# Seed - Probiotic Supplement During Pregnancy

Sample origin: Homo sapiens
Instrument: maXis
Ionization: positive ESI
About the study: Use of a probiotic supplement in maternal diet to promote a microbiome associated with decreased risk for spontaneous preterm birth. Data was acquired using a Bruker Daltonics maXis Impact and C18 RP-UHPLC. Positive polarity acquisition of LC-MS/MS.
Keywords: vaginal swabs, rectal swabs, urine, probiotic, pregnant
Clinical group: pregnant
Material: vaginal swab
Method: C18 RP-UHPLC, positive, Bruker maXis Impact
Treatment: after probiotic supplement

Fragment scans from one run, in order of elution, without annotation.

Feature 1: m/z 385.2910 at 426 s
m_z = [385.1783,385.2905]
intensity = [28,100]

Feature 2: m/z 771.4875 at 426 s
m_z = [133.0841,177.1148,385.1749,734.4400,734.9451,769.4772,771.4879]
intensity = [1,1,1,1,1,1,100]

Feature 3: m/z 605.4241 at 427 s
m_z = [177.1087,247.2046,573.3418,573.8412,585.3374,586.3458,602.2121,602.3552,602.8625,603.2095,603.3563,603.8730,605.4236]
intensity = [1,1,3,1,1,1,1,4,2,1,2,1,100]

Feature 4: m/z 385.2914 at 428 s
m_z = [233.0665,385.2913]
intensity = [1,100]

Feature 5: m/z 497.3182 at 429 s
m_z = [89.0584,133.0837,379.1598,385.1766,397.1720,415.1829,433.1958,435.2299,477.3073,494.3057,494.8102,495.2754,495.3169,497.3170]
intensity = [1,4,4,2,3,3,3,1,1,3,4,2,2,100]

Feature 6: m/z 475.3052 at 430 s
m_z = [89.0576,472.2967,473.3437,475.3050]
intensity = [2,4,100,60]

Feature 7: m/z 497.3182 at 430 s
m_z = [89.0587,133.0816,177.1090,379.1622,397.1742,415.1821,433.1862,494.3102,494.8051,495.3183,497.3181]
intensity = [2,2,1,3,1,1,2,3,2,2,100]

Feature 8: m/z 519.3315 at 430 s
m_z = [133.0838,385.1779,395.1292,463.2990,516.3255,516.8223,517.3716,519.3303]
intensity = [2,2,1,1,2,2,56,100]

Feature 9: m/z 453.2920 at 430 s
m_z = [89.0558,133.0838,189.0396,385.1742,386.1823,450.2725,450.7818,451.2816,453.2906]
intensity = [3,6,2,6,2,3,3,2,100]

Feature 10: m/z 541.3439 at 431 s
m_z = [89.0571,133.0837,144.0732,247.2030,415.1850,538.3365,538.8334,539.3118,539.3516,541.3437]
intensity = [2,1,1,1,2,2,2,1,1,100]

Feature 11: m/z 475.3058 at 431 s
m_z = [89.0558,133.0813,233.0721,472.2939,472.8000,473.3442,475.3042]
intensity = [1,1,1,3,2,54,100]

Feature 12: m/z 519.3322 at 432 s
m_z = [89.0583,133.0831,516.3228,516.8193,517.3722,519.3313]
intensity = [1,2,2,2,11,100]

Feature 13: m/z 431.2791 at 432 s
m_z = [89.0546,321.2105,339.2224,341.2039,357.2342,407.2543,428.2687,428.7717,429.3183,431.2772]
intensity = [4,4,4,2,2,3,8,12,89,100]

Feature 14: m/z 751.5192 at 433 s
m_z = [749.5032,751.5190]
intensity = [1,100]

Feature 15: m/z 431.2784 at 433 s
m_z = [89.0563,133.0809,233.0667,406.2523,406.7571,428.2665,428.7723,429.2669,429.3195,431.2785]
intensity = [3,2,3,2,3,5,12,3,29,100]

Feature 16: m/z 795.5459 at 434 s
m_z = [795.5446]
intensity = [100]

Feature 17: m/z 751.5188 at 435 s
m_z = [751.5190]
intensity = [100]

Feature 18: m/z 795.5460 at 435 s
m_z = [795.5453]
intensity = [100]

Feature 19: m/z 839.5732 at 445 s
m_z = [839.5731]
intensity = [100]

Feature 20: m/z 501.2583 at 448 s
m_z = [215.0417,345.1385,371.1200,399.1958,401.2050,427.1861,443.3401,445.1948,446.2009,497.8196,498.3174,499.2873,499.3495,501.2574]
intensity = [16,6,11,8,11,15,12,32,12,13,16,7,7,100]

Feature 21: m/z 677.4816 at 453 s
m_z = [184.0720,337.1007,365.1331,619.4463,620.4372,677.4805]
intensity = [1,1,1,1,1,100]

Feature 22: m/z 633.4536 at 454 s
m_z = [575.4125,591.3649,631.4341,633.4544]
intensity = [2,1,1,100]

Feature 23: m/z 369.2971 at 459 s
m_z = [324.3229,369.2958]
intensity = [11,100]

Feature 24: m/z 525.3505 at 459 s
m_z = [89.0564,133.0825,134.0884,339.2880,522.3668,522.5926,522.8297,525.3488]
intensity = [3,8,3,7,2,4,2,100]

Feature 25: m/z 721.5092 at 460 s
m_z = [699.3887,721.5074]
intensity = [2,100]

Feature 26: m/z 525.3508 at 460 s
m_z = [191.1748,339.2862,340.2914,522.3425,525.3503]
intensity = [2,5,2,2,100]

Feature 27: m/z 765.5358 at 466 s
m_z = [765.5323]
intensity = [100]

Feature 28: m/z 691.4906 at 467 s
m_z = [689.4403,691.4814]
intensity = [5,100]

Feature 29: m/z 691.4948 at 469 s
m_z = [688.4402,691.4966]
intensity = [4,100]

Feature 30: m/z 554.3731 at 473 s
m_z = [199.1315,389.2473,551.3659,551.6404,554.3710]
intensity = [4,3,3,6,100]

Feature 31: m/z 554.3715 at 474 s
m_z = [551.6351,554.3700]
intensity = [3,100]

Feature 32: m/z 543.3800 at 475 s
m_z = [117.0893,175.1303,339.2917]
intensity = [95,91,100]

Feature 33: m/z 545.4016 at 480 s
m_z = [331.2070,545.4048]
intensity = [5,100]

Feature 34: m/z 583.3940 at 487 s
m_z = [583.3917,583.8926]
intensity = [100,59]

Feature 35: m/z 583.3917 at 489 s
m_z = [581.3314,583.3928]
intensity = [1,100]

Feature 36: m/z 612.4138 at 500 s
m_z = [80.9463,609.3486,610.3403,612.4130]
intensity = [6,7,9,100]

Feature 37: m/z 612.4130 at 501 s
m_z = [283.2638,609.3480,610.3418,612.4144]
intensity = [2,3,4,100]

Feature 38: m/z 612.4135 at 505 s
m_z = [265.1157,283.2589,609.3344,610.3541,612.4140]
intensity = [1,1,3,1,100]

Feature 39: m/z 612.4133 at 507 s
m_z = [283.2627,609.3362,612.4136]
intensity = [1,1,100]

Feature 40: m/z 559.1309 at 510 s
m_z = [357.0649,559.1313]
intensity = [2,100]

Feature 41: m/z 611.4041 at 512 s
m_z = [365.1325,609.3401,611.4050]
intensity = [4,13,100]

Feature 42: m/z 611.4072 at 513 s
m_z = [200.9479,609.3371,611.4065]
intensity = [5,6,100]

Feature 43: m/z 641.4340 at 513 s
m_z = [283.2634,311.2910,641.4362]
intensity = [4,13,100]

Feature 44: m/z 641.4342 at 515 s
m_z = [184.8847,641.4360]
intensity = [2,100]

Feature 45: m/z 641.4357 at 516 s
m_z = [242.8425,283.2616,312.2997,641.4354]
intensity = [1,1,1,100]

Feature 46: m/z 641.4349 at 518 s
m_z = [283.2633,641.4354]
intensity = [1,100]

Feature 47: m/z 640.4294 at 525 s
m_z = [311.2948,638.6201,640.4267]
intensity = [6,5,100]

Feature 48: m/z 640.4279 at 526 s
m_z = [283.2599,311.2981,640.4266]
intensity = [14,7,100]

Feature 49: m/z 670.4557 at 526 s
m_z = [311.2909,670.4562]
intensity = [4,100]

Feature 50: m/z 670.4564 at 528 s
m_z = [268.8313,670.4582]
intensity = [1,100]

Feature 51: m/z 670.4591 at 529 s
m_z = [669.4358,670.4578]
intensity = [1,100]

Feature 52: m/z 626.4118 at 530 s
m_z = [393.9695,476.9990,478.9985,541.0099,559.0247,603.4114,603.9120,622.0309,623.0343,624.0377,626.4152]
intensity = [3,2,3,10,2,3,2,3,100,24,22]

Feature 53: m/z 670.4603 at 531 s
m_z = [311.2972,670.4595]
intensity = [1,100]

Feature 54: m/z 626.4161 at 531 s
m_z = [393.9783,394.9756,416.9716,477.9944,478.9938,541.0154,559.0245,560.0195,622.0293,623.0358,624.0375,626.4144]
intensity = [3,2,2,2,3,7,3,2,3,100,28,29]

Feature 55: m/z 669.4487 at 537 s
m_z = [184.8872,284.8134,311.2935,667.0792,669.4521]
intensity = [3,3,6,3,100]

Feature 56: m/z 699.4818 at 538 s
m_z = [166.0904,184.8884,699.4780]
intensity = [4,4,100]

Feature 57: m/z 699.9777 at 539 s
m_z = [117.0853,184.0733,337.1066,699.9809]
intensity = [3,4,3,100]

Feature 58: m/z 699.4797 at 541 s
m_z = [184.0709,699.4794]
intensity = [1,100]

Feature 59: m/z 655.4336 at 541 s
m_z = [632.4254,633.4257,655.4338]
intensity = [9,4,100]

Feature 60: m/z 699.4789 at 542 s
m_z = [184.0735,699.4790]
intensity = [2,100]

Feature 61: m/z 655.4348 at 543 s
m_z = [162.0250,184.8887,632.4282,632.9412,655.4355]
intensity = [4,7,8,5,100]

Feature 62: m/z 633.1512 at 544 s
m_z = [223.0614,224.0628,225.0587,268.9977,281.0526,283.0502,301.0586,343.0172,355.0663,356.0678,357.0673,358.0709,372.1036,633.1515]
intensity = [1,1,1,1,1,1,1,1,1,1,2,1,1,100]

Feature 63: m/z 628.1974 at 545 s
m_z = [207.0284,223.0612,225.0392,266.9973,281.0502,285.0080,297.0826,299.0612,341.0171,355.0690,356.0692,357.0670,359.0276,371.0995]
intensity = [10,40,14,26,19,17,10,20,12,100,28,19,10,23]

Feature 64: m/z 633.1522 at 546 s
m_z = [284.8124,633.1526]
intensity = [9,100]

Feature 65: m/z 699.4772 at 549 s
m_z = [184.0720,697.4351,697.9599,699.4778]
intensity = [10,3,2,100]

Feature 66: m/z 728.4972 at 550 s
m_z = [184.0723,184.8868,284.8102,724.9589,726.1792,728.5009]
intensity = [5,2,2,4,2,100]

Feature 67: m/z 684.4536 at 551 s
m_z = [115.0721,184.8862,661.4440,662.4515,681.4473,684.4569]
intensity = [5,4,5,5,4,100]

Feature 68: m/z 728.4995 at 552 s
m_z = [725.4761,725.8356,726.1537,728.4998]
intensity = [1,1,1,100]

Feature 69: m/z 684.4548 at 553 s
m_z = [115.0745,661.4449,661.9487,662.4542,684.4550]
intensity = [2,3,4,3,100]

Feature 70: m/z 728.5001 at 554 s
m_z = [727.4907,727.9971,728.4998,728.8854]
intensity = [2,1,100,1]

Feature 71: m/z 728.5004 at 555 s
m_z = [727.4940,727.9933,728.5004]
intensity = [3,2,100]

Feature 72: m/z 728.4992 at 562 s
m_z = [191.0272,337.1116,725.4977,725.8268,726.1583,726.4808,726.9834,728.4994]
intensity = [3,5,6,10,8,7,9,100]

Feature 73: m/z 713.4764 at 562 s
m_z = [389.2453,447.2902,690.4772,690.9584,713.4764]
intensity = [3,4,6,3,100]

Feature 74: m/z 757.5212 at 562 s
m_z = [184.0725,184.8876,284.8102,757.5217]
intensity = [11,3,2,100]

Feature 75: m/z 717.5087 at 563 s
m_z = [117.0893,162.9076,387.2297,389.2528,690.9734,691.9779,713.9788,714.4803,714.9814,715.4846]
intensity = [6,5,6,5,10,6,100,58,23,7]

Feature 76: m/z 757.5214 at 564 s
m_z = [184.0703,337.1026,757.5211]
intensity = [2,1,100]

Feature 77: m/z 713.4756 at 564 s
m_z = [690.4740,690.9667,713.4766]
intensity = [3,2,100]

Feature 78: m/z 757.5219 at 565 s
m_z = [184.0715,284.8158,757.5214]
intensity = [2,1,100]

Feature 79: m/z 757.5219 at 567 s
m_z = [184.0706,757.5220]
intensity = [1,100]

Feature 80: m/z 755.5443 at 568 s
m_z = [184.0735,184.8865,284.8109,621.4185,752.5399]
intensity = [100,71,68,76,91]

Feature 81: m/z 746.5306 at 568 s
m_z = [99.0788,115.0742,117.0886,157.1002,175.1305,186.1226,233.1731,331.2088,389.2499,447.2937,505.3345,563.3745,621.4213,679.4608]
intensity = [30,36,100,44,52,34,41,32,61,82,88,48,49,36]

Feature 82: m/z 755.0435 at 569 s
m_z = [117.0885,184.0724,233.1703,284.8143,332.2198,447.2929,563.3752,679.4701,750.1464]
intensity = [66,100,63,56,48,66,52,61,52]

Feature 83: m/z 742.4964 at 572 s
m_z = [99.0776,115.0732,117.0883,175.1315,331.2084,387.2373,389.2489,447.2978,505.3343,563.3800,619.3988,677.4401,735.4878,742.4963]
intensity = [5,17,7,12,5,10,9,12,12,15,5,6,6,100]

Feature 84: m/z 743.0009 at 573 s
m_z = [87.0448,97.0623,115.0728,156.0924,175.1341,184.0724,331.2021,447.2921,563.3704,677.4531,719.4988,720.0020,742.9988]
intensity = [3,3,10,3,3,5,3,9,4,3,10,6,100]

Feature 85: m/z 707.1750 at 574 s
m_z = [184.0751,223.0647,225.0611,281.0530,284.8152,340.2942,355.0707,356.0656,357.0612,373.0903,707.1701]
intensity = [2,1,1,1,1,2,1,1,2,1,100]

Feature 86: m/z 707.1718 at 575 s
m_z = [184.0723,190.8987,223.0598,281.0510,283.0501,299.0583,300.0625,343.0128,355.0695,356.0680,357.0663,361.0357,429.0858,707.1714]
intensity = [1,1,1,1,1,2,1,1,3,2,3,1,1,100]

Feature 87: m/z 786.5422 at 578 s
m_z = [184.0715,786.5427]
intensity = [1,100]

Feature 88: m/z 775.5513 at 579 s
m_z = [117.0890,157.1001,175.1303,186.1216,233.1726,313.1959,331.2104,389.2487,447.2935,505.3340,563.3798,621.4182,679.4612,737.5029]
intensity = [71,43,82,41,48,39,33,94,100,74,71,74,68,53]

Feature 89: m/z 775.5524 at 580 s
m_z = [115.0733,117.0889,175.1310,233.1724,313.1989,331.2060,389.2492,445.2770,447.2950,505.3367,563.3768,621.4196,679.4634,737.5079]
intensity = [43,87,56,30,30,31,74,27,100,80,67,60,60,47]

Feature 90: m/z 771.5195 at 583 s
m_z = [81.0294,115.0744,117.0898,175.1302,233.1759,389.2526,445.2776,447.2928,505.3352,561.3624,563.3770,621.4253,679.4659,771.5178]
intensity = [7,12,8,11,7,9,7,16,19,8,12,12,11,100]

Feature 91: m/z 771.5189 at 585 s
m_z = [117.0890,175.1318,313.1948,389.2538,445.2704,447.2928,503.3073,505.3355,563.3803,621.4121,679.4696,737.5045,749.0171,771.5198]
intensity = [5,4,3,4,3,7,3,6,7,3,5,4,3,100]
